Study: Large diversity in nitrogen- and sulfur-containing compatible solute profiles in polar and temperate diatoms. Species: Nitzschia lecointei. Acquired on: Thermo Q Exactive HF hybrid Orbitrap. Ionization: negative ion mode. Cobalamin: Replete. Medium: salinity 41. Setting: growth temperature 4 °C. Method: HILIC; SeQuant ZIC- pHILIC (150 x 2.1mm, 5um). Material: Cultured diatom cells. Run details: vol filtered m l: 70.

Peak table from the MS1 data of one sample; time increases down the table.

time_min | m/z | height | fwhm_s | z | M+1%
3.54 | 115.003 | 9.9e4 | 18 | - | -
3.55 | 120.056 | 5.9e5 | 5 | - | -
3.55 | 105.045 | 5.3e5 | 5 | - | -
3.55 | 118.040 | 4.8e5 | 6 | - | -
3.55 | 172.061 | 4.8e5 | 37 | - | -
3.55 | 130.040 | 4.7e5 | 6 | - | -
3.55 | 134.035 | 3.8e5 | 4 | - | -
3.55 | 121.051 | 3.8e5 | 6 | - | -
3.55 | 171.067 | 3.7e5 | 6 | - | -
3.55 | 148.051 | 2.5e5 | 8 | - | -
3.55 | 159.067 | 2.4e5 | 6 | - | -
3.57 | 117.018 | 1.4e5 | 29 | - | -
3.58 | 60.869 | 5.5e5 | 5 | - | -
3.58 | 214.081 | 2.6e5 | 84 | - | -
3.58 | 110.975 | 1.6e5 | 21 | - | -
3.58 | 137.082 | 1.4e5 | 28 | - | -
3.60 | 227.561 | 2.1e5 | 27 | - | -
3.62 | 89.023 | 1.1e5 | 10 | - | -
3.65 | 114.019 | 1.3e5 | 19 | - | -
3.66 | 95.979 | 4.7e5 | 72 | - | -
3.66 | 60.980 | 3.4e5 | 30 | - | -
3.71 | 85.028 | 6.3e5 | 46 | - | -
3.71 | 167.931 | 1.6e5 | 15 | - | -
3.71 | 293.176 | 8.4e4 | 6 | - | -
3.72 | 101.023 | 8.7e4 | 9 | - | -
3.74 | 129.055 | 1.1e5 | 6 | - | -
3.74 | 283.638 | 9.7e4 | 9 | - | -
3.77 | 92.024 | 6.5e5 | 7 | - | -
3.77 | 163.062 | 5.1e5 | 8 | - | -
3.77 | 121.051 | 4.9e5 | 4 | - | -
3.77 | 65.013 | 4.9e5 | 8 | - | -
3.77 | 136.051 | 3.9e5 | 7 | - | -
3.77 | 148.051 | 3.9e5 | 8 | - | -
3.77 | 123.055 | 3.3e5 | 12 | - | -
3.77 | 81.045 | 3.1e5 | 11 | - | -
3.77 | 150.066 | 2.9e5 | 11 | - | -
3.77 | 134.035 | 2.8e5 | 36 | - | -
3.77 | 111.055 | 2.7e5 | 8 | - | -
3.77 | 87.044 | 2.7e5 | 62 | - | -
3.77 | 107.024 | 2.3e5 | 11 | - | -
3.77 | 186.078 | 2.2e5 | 12 | - | -
3.77 | 95.024 | 2.1e5 | 19 | - | -
3.77 | 61.006 | 1.9e5 | 5 | - | -
3.77 | 72.008 | 1.8e5 | 12 | - | -
3.77 | 167.057 | 1.2e5 | 6 | - | -
3.77 | 111.019 | 1.1e5 | 7 | - | -
3.78 | 60.869 | 6.6e5 | 18 | - | -
3.78 | 137.035 | 1.9e5 | 37 | - | -
3.78 | 112.998 | 1.4e5 | 15 | - | -
3.78 | 122.967 | 1.1e5 | 23 | - | -
3.80 | 61.036 | 3.0e5 | 16 | - | -
3.82 | 147.067 | 3.3e5 | 7 | - | -
3.82 | 61.004 | 3.0e5 | 12 | - | -
3.82 | 124.051 | 2.3e5 | 12 | - | -
3.82 | 99.019 | 2.2e5 | 9 | - | -
3.82 | 138.066 | 1.9e5 | 12 | - | -
3.82 | 162.067 | 1.4e5 | 7 | - | -
3.82 | 60.974 | 1.4e5 | 7 | - | -
3.82 | 108.056 | 1.2e5 | 11 | - | -
3.82 | 125.035 | 8.7e4 | 15 | - | -
3.83 | 80.011 | 1.0e5 | 14 | - | -
3.83 | 93.045 | 1.0e5 | 17 | - | -
3.85 | 120.056 | 5.7e5 | 5 | - | -
3.85 | 171.067 | 4.5e5 | 8 | - | -
3.85 | 145.051 | 4.3e5 | 6 | - | -
3.85 | 157.051 | 4.2e5 | 8 | - | -
3.85 | 130.040 | 4.1e5 | 5 | - | -
3.85 | 107.043 | 3.1e5 | 5 | - | -
3.85 | 131.035 | 3.0e5 | 8 | - | -
3.85 | 133.051 | 2.8e5 | 8 | - | -
3.85 | 159.067 | 2.5e5 | 8 | - | -
3.86 | 84.008 | 1.5e5 | 8 | - | -
3.88 | 60.957 | 3.1e5 | 15 | - | -
3.88 | 239.140 | 1.0e5 | 18 | - | -
3.89 | 72.008 | 1.7e5 | 6 | - | -
3.89 | 188.939 | 1.3e5 | 27 | - | -
3.94 | 227.202 | 1.5e5 | 26 | - | -
3.94 | 102.055 | 1.2e5 | 12 | - | -
3.95 | 172.957 | 5.3e5 | 87 | - | -
3.97 | 154.087 | 1.5e5 | 144 | - | -
3.98 | 92.049 | 1.8e5 | 171 | - | -
3.98 | 88.039 | 1.7e5 | 42 | - | -
3.98 | 90.970 | 1.5e5 | 45 | - | -
4.00 | 132.056 | 6.1e5 | 6 | - | -
4.00 | 138.910 | 1.0e5 | 6 | - | -
4.02 | 213.012 | 2.5e5 | 17 | - | -
4.03 | 87.008 | 4.2e5 | 33 | - | -
4.03 | 122.024 | 4.0e5 | 28 | - | -
4.03 | 61.027 | 3.1e5 | 17 | - | -
4.03 | 112.998 | 1.5e5 | 10 | - | -
4.05 | 163.062 | 2.3e5 | 8 | - | -
4.05 | 60.974 | 1.5e5 | 9 | - | -
4.06 | 164.035 | 2.0e5 | 18 | - | -
4.06 | 129.055 | 1.3e5 | 6 | - | -
4.08 | 272.884 | 1.5e5 | 12 | - | -
4.09 | 61.010 | 1.6e5 | 27 | - | -
4.12 | 154.947 | 2.7e5 | 24 | - | -
4.14 | 78.966 | 1.1e5 | 10 | - | -
4.14 | 357.062 | 1.1e5 | 5 | - | -
4.17 | 61.017 | 2.8e5 | 18 | - | -
4.17 | 128.034 | 1.5e5 | 25 | - | -
4.17 | 102.055 | 1.2e5 | 20 | - | -
4.19 | 126.904 | 1.6e5 | 15 | - | -
4.19 | 80.011 | 1.1e5 | 9 | - | -
4.20 | 123.901 | 1.3e5 | 13 | - | -
4.20 | 137.940 | 1.2e5 | 5 | - | -
4.20 | 138.019 | 1.1e5 | 13 | - | -
4.20 | 111.019 | 9.1e4 | 14 | - | -
4.22 | 60.869 | 6.5e5 | 4 | - | -
4.22 | 91.029 | 5.4e5 | 7 | - | -
4.22 | 82.040 | 4.8e5 | 6 | - | -
4.23 | 141.001 | 1.3e5 | 7 | - | -
4.23 | 72.008 | 1.1e5 | 11 | - | -
4.23 | 129.055 | 8.0e4 | 5 | - | -
4.25 | 134.894 | 1.6e5 | 35 | - | -
4.25 | 101.060 | 1.4e5 | 21 | - | -
4.26 | 65.013 | 4.8e5 | 5 | - | -
4.26 | 60.967 | 2.3e5 | 15 | - | -
4.26 | 68.013 | 2.2e5 | 24 | - | -
4.26 | 95.024 | 1.9e5 | 6 | - | -
4.26 | 115.075 | 1.3e5 | 7 | - | -
4.28 | 61.002 | 6.9e5 | 9 | - | -
4.28 | 96.008 | 1.8e5 | 24 | - | -
4.29 | 61.998 | 2.0e5 | 14 | - | -
4.31 | 209.949 | 4.6e5 | 24 | - | -
4.31 | 61.027 | 3.0e5 | 19 | - | -
4.31 | 61.017 | 1.8e5 | 6 | - | -
4.32 | 60.869 | 6.1e5 | 15 | - | -
4.32 | 316.922 | 2.0e5 | 25 | - | -
4.34 | 130.040 | 2.5e5 | 22 | - | -
4.34 | 201.906 | 1.6e5 | 6 | - | -
4.35 | 115.920 | 5.1e5 | 19 | - | -
4.35 | 162.913 | 2.4e5 | 21 | - | -
4.35 | 336.328 | 1.2e5 | 6 | - | -
4.37 | 225.926 | 3.1e5 | 25 | - | -
4.37 | 125.035 | 1.2e5 | 4 | - | -
4.39 | 118.040 | 2.2e5 | 6 | - | -
4.39 | 124.983 | 1.2e5 | 13 | - | -
4.40 | 250.892 | 6.3e5 | 20 | - | -
4.40 | 227.555 | 2.6e5 | 48 | - | -
4.43 | 114.935 | 6.2e5 | 6 | - | -
4.43 | 62.984 | 6.2e5 | 16 | - | -
4.43 | 61.978 | 2.4e5 | 18 | - | -
4.43 | 115.039 | 2.1e5 | 43 | - | -
4.45 | 231.944 | 2.4e5 | 26 | - | -
4.46 | 273.077 | 2.0e5 | 30 | - | -
4.46 | 201.906 | 1.7e5 | 18 | - | -
4.46 | 243.900 | 1.3e5 | 17 | - | -
4.48 | 68.013 | 1.1e5 | 6 | - | -
4.49 | 61.115 | 6.5e5 | 6 | - | -
4.49 | 249.893 | 1.1e5 | 11 | - | -
4.51 | 101.023 | 8.8e4 | 8 | - | -
4.52 | 61.005 | 2.0e5 | 4 | - | -
4.52 | 141.001 | 1.6e5 | 20 | - | -
4.52 | 61.010 | 1.3e5 | 6 | - | -
4.59 | 60.869 | 6.5e5 | 5 | - | -
4.59 | 71.013 | 3.9e5 | 66 | - | -
4.59 | 115.075 | 1.5e5 | 49 | - | -
4.59 | 194.076 | 1.3e5 | 7 | - | -
4.60 | 96.056 | 7.8e4 | 6 | - | -
4.62 | 114.935 | 7.1e5 | 168 | - | -
4.62 | 61.027 | 3.5e5 | 15 | - | -
4.63 | 61.998 | 2.2e5 | 13 | - | -
4.63 | 101.060 | 1.4e5 | 24 | - | -
4.63 | 221.874 | 1.2e5 | 16 | - | -
4.65 | 249.055 | 2.1e5 | 30 | - | -
4.66 | 117.018 | 1.2e5 | 19 | - | -
4.68 | 96.976 | 3.8e5 | 117 | - | -
4.68 | 61.017 | 3.2e5 | 6 | - | -
4.69 | 272.884 | 1.1e5 | 14 | - | -
4.71 | 60.979 | 2.5e5 | 11 | - | -
4.71 | 235.954 | 2.5e5 | 32 | - | -
4.71 | 227.551 | 2.1e5 | 6 | - | -
4.71 | 78.966 | 1.5e5 | 17 | - | -
4.71 | 313.931 | 1.0e5 | 15 | - | -
4.76 | 60.869 | 7.0e5 | 14 | - | -
4.76 | 73.028 | 2.7e5 | 46 | - | -
4.76 | 133.051 | 2.0e5 | 9 | - | -
4.76 | 159.067 | 1.7e5 | 10 | - | -
4.76 | 111.055 | 1.4e5 | 8 | - | -
4.77 | 88.039 | 1.6e5 | 46 | - | -
4.79 | 77.968 | 1.3e5 | 17 | - | -
4.79 | 72.992 | 1.2e5 | 8 | - | -
4.79 | 138.019 | 1.1e5 | 7 | - | -
4.80 | 206.163 | 1.2e5 | 7 | - | -
4.83 | 121.051 | 2.8e5 | 12 | - | -
4.83 | 84.008 | 1.9e5 | 30 | - | -
4.83 | 112.998 | 8.5e4 | 6 | - | -
4.85 | 180.093 | 3.9e5 | 34 | - | -
4.85 | 256.237 | 3.6e5 | 74 | - | -
4.85 | 249.970 | 2.7e5 | 53 | - | -
4.85 | 118.040 | 2.3e5 | 9 | - | -
4.85 | 90.970 | 1.1e5 | 12 | - | -
4.85 | 122.035 | 1.0e5 | 6 | - | -
4.86 | 95.024 | 1.3e5 | 4 | - | -
4.86 | 111.019 | 8.8e4 | 6 | - | -
4.88 | 297.153 | 1.3e5 | 31 | - | -
4.89 | 60.869 | 6.1e5 | 11 | - | -
4.89 | 68.013 | 2.0e5 | 31 | - | -
4.89 | 111.055 | 2.0e5 | 11 | - | -
4.89 | 150.066 | 1.9e5 | 9 | - | -
4.89 | 100.039 | 1.5e5 | 8 | - | -
4.89 | 124.051 | 1.4e5 | 15 | - | -
4.89 | 110.035 | 1.4e5 | 39 | - | -
4.91 | 64.000 | 1.2e5 | 10 | - | -
4.91 | 87.008 | 9.2e4 | 9 | - | -
4.93 | 123.901 | 1.4e5 | 29 | - | -
4.94 | 178.081 | 2.0e5 | 40 | - | -
4.96 | 61.003 | 3.3e5 | 18 | - | -
4.96 | 93.000 | 1.9e5 | 19 | - | -
4.99 | 118.926 | 9.5e4 | 6 | - | -
5.00 | 60.974 | 1.4e5 | 12 | - | -
5.00 | 102.055 | 1.3e5 | 58 | - | -
5.00 | 96.984 | 1.3e5 | 37 | - | -
5.02 | 180.090 | 2.2e5 | 23 | - | -
5.02 | 125.035 | 8.8e4 | 7 | - | -
5.08 | 114.019 | 1.4e5 | 7 | - | -
5.08 | 72.008 | 1.3e5 | 19 | - | -
5.08 | 90.970 | 1.2e5 | 47 | - | -
5.08 | 134.972 | 9.5e4 | 6 | - | -
5.10 | 60.979 | 2.6e5 | 29 | - | -
5.11 | 194.939 | 1.4e5 | 45 | - | -
5.11 | 187.108 | 8.7e4 | 9 | - | -
5.13 | 61.027 | 2.8e5 | 18 | - | -
5.13 | 111.055 | 2.5e5 | 17 | - | -
5.13 | 206.163 | 1.3e5 | 23 | - | -
5.16 | 141.001 | 1.2e5 | 27 | - | -
5.16 | 87.008 | 1.0e5 | 17 | - | -
5.17 | 150.066 | 2.5e5 | 16 | - | -
5.17 | 136.051 | 2.0e5 | 31 | - | -
5.17 | 100.985 | 1.9e5 | 26 | - | -
5.17 | 99.925 | 1.7e5 | 41 | - | -
5.17 | 138.066 | 1.3e5 | 19 | - | -
5.17 | 144.056 | 1.2e5 | 4 | - | -
5.19 | 60.957 | 3.3e5 | 13 | - | -
5.19 | 120.056 | 3.2e5 | 13 | - | -
5.19 | 148.051 | 2.0e5 | 17 | - | -
5.19 | 186.078 | 1.4e5 | 8 | - | -
5.19 | 99.019 | 1.1e5 | 13 | - | -
5.20 | 132.056 | 6.2e5 | 9 | - | -
5.20 | 121.051 | 3.2e5 | 11 | - | -
5.20 | 171.067 | 2.7e5 | 6 | - | -
5.20 | 107.043 | 2.7e5 | 33 | - | -
5.20 | 261.097 | 2.5e5 | 40 | - | -
5.20 | 163.062 | 2.3e5 | 8 | - | -
5.20 | 133.051 | 2.0e5 | 23 | - | -
5.20 | 63.999 | 1.4e5 | 14 | - | -
5.20 | 173.082 | 1.3e5 | 11 | - | -
5.22 | 115.039 | 1.1e5 | 10 | - | -
5.25 | 164.035 | 1.8e5 | 48 | - | -
5.26 | 60.967 | 1.6e5 | 14 | - | -
5.28 | 129.055 | 1.1e5 | 13 | - | -
5.29 | 219.175 | 9.7e4 | 12 | - | -
5.31 | 61.017 | 2.7e5 | 16 | - | -
5.31 | 61.005 | 2.3e5 | 10 | - | -
5.33 | 107.043 | 1.4e5 | 13 | - | -
5.34 | 118.926 | 1.3e5 | 20 | - | -
5.37 | 61.027 | 3.4e5 | 17 | - | -
5.37 | 96.008 | 1.4e5 | 14 | - | -
5.37 | 140.035 | 1.4e5 | 12 | - | -
5.37 | 140.985 | 8.9e4 | 6 | - | -
5.40 | 272.884 | 1.4e5 | 16 | - | -
5.40 | 91.021 | 1.4e5 | 83 | - | -
5.42 | 79.956 | 2.3e5 | 43 | - | -
5.42 | 60.967 | 1.9e5 | 6 | - | -
5.42 | 297.153 | 1.1e5 | 5 | - | -
5.45 | 96.976 | 2.5e5 | 5 | - | -
5.45 | 112.998 | 1.2e5 | 10 | - | -
5.45 | 115.003 | 8.2e4 | 5 | - | -
5.46 | 65.013 | 3.8e5 | 10 | - | -
5.46 | 135.050 | 2.9e5 | 7 | - | -
5.46 | 227.553 | 2.3e5 | 43 | - | -
5.46 | 65.997 | 2.2e5 | 10 | - | -
5.46 | 197.042 | 1.4e5 | 16 | - | -
5.46 | 239.140 | 1.3e5 | 16 | - | -
5.46 | 95.024 | 1.2e5 | 7 | - | -
5.48 | 82.040 | 4.1e5 | 5 | - | -
5.48 | 150.066 | 1.9e5 | 6 | - | -
5.49 | 60.980 | 3.4e5 | 18 | - | -
5.49 | 61.005 | 3.2e5 | 16 | - | -
5.49 | 206.163 | 1.4e5 | 7 | - | -
5.49 | 265.148 | 1.3e5 | 12 | - | -
5.49 | 268.946 | 1.1e5 | 7 | - | -
5.49 | 101.023 | 1.1e5 | 9 | - | -
5.55 | 138.019 | 1.0e5 | 6 | - | -
5.58 | 88.039 | 1.5e5 | 15 | - | -
5.63 | 120.056 | 5.3e5 | 4 | - | -
5.63 | 130.040 | 5.1e5 | 5 | - | -
5.63 | 118.040 | 4.9e5 | 4 | - | -
5.63 | 105.045 | 4.5e5 | 4 | - | -
5.63 | 92.024 | 4.2e5 | 6 | - | -
5.63 | 157.051 | 3.5e5 | 5 | - | -
5.63 | 131.035 | 3.3e5 | 5 | - | -
5.63 | 136.051 | 2.9e5 | 9 | - | -
5.63 | 133.051 | 2.7e5 | 3 | - | -
5.63 | 68.013 | 2.6e5 | 11 | - | -
5.63 | 111.055 | 2.2e5 | 9 | - | -
5.63 | 96.008 | 1.2e5 | 6 | - | -
5.64 | 91.039 | 1.6e5 | 6 | - | -
5.64 | 115.039 | 1.4e5 | 34 | - | -
5.64 | 71.013 | 1.4e5 | 7 | - | -
5.64 | 72.008 | 1.2e5 | 7 | - | -
5.64 | 188.939 | 8.8e4 | 6 | - | -
5.68 | 227.549 | 2.1e5 | 41 | - | -
5.69 | 215.092 | 1.5e5 | 58 | - | -
5.69 | 157.012 | 6.6e4 | 8 | - | -
5.71 | 154.087 | 1.6e5 | 17 | - | -
5.71 | 101.023 | 1.0e5 | 7 | - | -
5.72 | 213.073 | 1.8e5 | 9 | - | -
5.72 | 96.984 | 1.3e5 | 22 | - | -
5.74 | 120.056 | 5.2e5 | 17 | - | -
5.75 | 146.965 | 1.1e5 | 4 | - | -
5.75 | 310.117 | 9.1e4 | 6 | - | -
5.77 | 227.552 | 1.6e5 | 7 | - | -
5.78 | 128.034 | 1.3e5 | 45 | - | -
5.80 | 141.001 | 1.4e5 | 29 | - | -
5.83 | 61.998 | 1.8e5 | 9 | - | -
5.84 | 117.928 | 4.4e5 | 78 | - | -
5.84 | 61.027 | 3.1e5 | 28 | - | -
5.84 | 78.966 | 1.4e5 | 17 | - | -
5.84 | 297.153 | 1.4e5 | 27 | - | -
5.84 | 272.884 | 1.3e5 | 12 | - | -
5.86 | 100.985 | 1.9e5 | 47 | - | -
5.86 | 135.065 | 1.0e5 | 12 | - | -
5.88 | 60.957 | 3.0e5 | 6 | - | -
5.88 | 306.058 | 1.6e5 | 19 | - | -
5.89 | 117.018 | 1.2e5 | 14 | - | -
5.89 | 115.075 | 1.2e5 | 15 | - | -
5.92 | 95.979 | 5.6e5 | 215 | - | -
5.92 | 131.035 | 3.9e5 | 14 | - | -
5.92 | 171.067 | 3.7e5 | 25 | - | -
5.92 | 118.040 | 3.6e5 | 17 | - | -
5.92 | 206.163 | 9.3e4 | 7 | - | -
5.95 | 89.023 | 6.7e5 | 57 | - | -
5.97 | 214.080 | 2.0e5 | 63 | - | -
5.97 | 108.056 | 1.4e5 | 14 | - | -
5.97 | 64.000 | 1.4e5 | 11 | - | -
5.97 | 137.940 | 1.4e5 | 55 | - | -
5.98 | 96.976 | 3.8e5 | 113 | - | -
5.98 | 60.979 | 2.4e5 | 29 | - | -
5.98 | 239.140 | 1.4e5 | 41 | - | -
6.00 | 61.017 | 2.3e5 | 16 | - | -
6.01 | 121.051 | 4.4e5 | 9 | - | -
6.01 | 134.035 | 4.1e5 | 21 | - | -
6.01 | 130.040 | 3.9e5 | 14 | - | -
6.01 | 124.051 | 3.5e5 | 9 | - | -
6.01 | 186.078 | 3.3e5 | 13 | - | -
6.01 | 150.066 | 3.2e5 | 18 | - | -
6.01 | 107.024 | 2.6e5 | 8 | - | -
6.01 | 114.019 | 2.2e5 | 42 | - | -
6.01 | 88.039 | 1.4e5 | 17 | - | -
6.01 | 96.984 | 1.3e5 | 4 | - | -
6.01 | 235.954 | 1.0e5 | 7 | - | -
6.03 | 111.019 | 4.7e5 | 23 | - | -
6.03 | 61.027 | 3.2e5 | 26 | - | -
6.03 | 188.939 | 1.9e5 | 12 | - | -
6.04 | 92.024 | 5.9e5 | 6 | - | -
6.04 | 82.029 | 5.8e5 | 6 | - | -
6.04 | 105.045 | 5.4e5 | 6 | - | -
6.04 | 111.055 | 5.2e5 | 9 | - | -
6.04 | 136.051 | 5.0e5 | 6 | - | -
6.04 | 123.055 | 4.6e5 | 5 | - | -
6.04 | 65.997 | 4.6e5 | 9 | - | -
6.04 | 138.066 | 4.3e5 | 6 | - | -
6.04 | 86.024 | 4.2e5 | 6 | - | -
6.04 | 81.045 | 4.0e5 | 8 | - | -
6.04 | 148.051 | 3.9e5 | 18 | - | -
6.04 | 133.051 | 3.4e5 | 17 | - | -
6.04 | 147.067 | 2.8e5 | 20 | - | -
6.04 | 96.008 | 1.3e5 | 21 | - | -
6.09 | 227.552 | 1.8e5 | 14 | - | -
6.11 | 60.869 | 6.6e5 | 8 | - | -
6.12 | 210.059 | 1.9e5 | 8 | - | -
6.14 | 84.008 | 1.8e5 | 89 | - | -
6.15 | 61.036 | 3.3e5 | 42 | - | -
6.17 | 102.055 | 1.6e5 | 16 | - | -
6.18 | 61.017 | 1.8e5 | 11 | - | -
6.18 | 64.000 | 1.6e5 | 13 | - | -
6.20 | 60.967 | 1.7e5 | 16 | - | -
6.20 | 73.028 | 1.5e5 | 30 | - | -
6.21 | 309.113 | 6.1e5 | 74 | - | -
6.23 | 61.011 | 1.7e5 | 4 | - | -
6.23 | 147.044 | 1.1e5 | 6 | - | -
6.24 | 195.905 | 1.8e5 | 92 | - | -
6.24 | 293.177 | 1.6e5 | 14 | - | -
6.24 | 272.884 | 1.1e5 | 6 | - | -
6.26 | 101.023 | 1.2e5 | 22 | - | -
6.28 | 145.051 | 5.6e5 | 9 | - | -
6.28 | 120.056 | 5.4e5 | 5 | - | -
6.28 | 121.051 | 5.1e5 | 6 | - | -
6.28 | 171.067 | 3.9e5 | 6 | - | -
6.28 | 157.051 | 3.4e5 | 6 | - | -
6.28 | 134.035 | 3.2e5 | 10 | - | -
6.28 | 130.040 | 3.1e5 | 10 | - | -
6.28 | 150.066 | 2.9e5 | 7 | - | -
6.28 | 186.078 | 2.9e5 | 4 | - | -
6.28 | 111.055 | 2.1e5 | 6 | - | -
6.29 | 154.087 | 1.5e5 | 13 | - | -
6.31 | 227.201 | 1.7e5 | 15 | - | -
6.31 | 96.984 | 1.4e5 | 30 | - | -
